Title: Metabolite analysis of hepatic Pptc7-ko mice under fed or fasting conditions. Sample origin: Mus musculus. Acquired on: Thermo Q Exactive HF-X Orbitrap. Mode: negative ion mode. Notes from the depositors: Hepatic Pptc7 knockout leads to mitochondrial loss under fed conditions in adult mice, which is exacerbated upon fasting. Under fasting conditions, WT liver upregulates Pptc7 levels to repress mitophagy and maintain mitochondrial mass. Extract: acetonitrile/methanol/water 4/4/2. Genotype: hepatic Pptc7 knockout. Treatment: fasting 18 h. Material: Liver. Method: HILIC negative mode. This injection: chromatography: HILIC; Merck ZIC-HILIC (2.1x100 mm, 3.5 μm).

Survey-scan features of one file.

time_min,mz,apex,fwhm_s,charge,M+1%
7.79,458.349,1.6e6,3,-,-
7.79,456.333,9.7e5,3,1,32
7.79,175.005,6.1e5,9,-,-
7.80,283.041,8.9e5,5,-,-
7.80,125.899,8.7e5,13,-,-
7.80,500.278,7.8e5,4,-,-
7.80,264.044,5.6e5,9,-,-
7.80,251.201,5.0e6,3,1,18
7.80,217.011,1.3e6,4,-,-
7.80,293.033,1.1e6,3,-,-
7.80,871.690,8.9e5,4,1,57
7.80,146.982,8.4e5,8,-,-
7.80,419.048,5.6e5,4,-,-
7.81,179.055,4.7e6,4,1,8
7.81,247.013,4.4e6,7,1,8
7.81,243.968,4.0e6,6,-,-
7.81,87.008,3.7e6,6,-,-
7.81,186.045,2.2e6,4,-,-
7.81,307.034,2.0e6,4,-,-
7.81,298.989,2.0e6,4,-,-
7.81,231.036,2.0e6,10,-,-
7.81,148.990,1.9e6,9,1,12
7.81,222.011,1.9e6,4,-,-
7.81,291.057,1.7e6,5,1,18
7.81,185.012,1.6e6,8,-,-
7.81,187.001,1.2e6,6,-,-
7.81,313.051,1.2e6,4,-,-
7.81,82.029,8.3e5,15,-,-
7.81,283.078,7.6e5,15,-,-
7.81,584.357,7.4e5,4,1,51
7.81,389.038,6.4e5,6,-,-
7.81,241.217,6.0e5,3,-,-
7.81,454.317,5.7e5,3,-,-
7.81,88.636,5.7e5,4,-,-
7.82,277.024,2.7e6,5,1,10
7.82,261.046,2.0e6,6,1,14
7.82,262.989,1.8e6,11,-,-
7.82,88.818,1.6e6,2,-,-
7.82,89.229,1.4e6,2,-,-
7.82,205.962,1.1e6,9,-,-
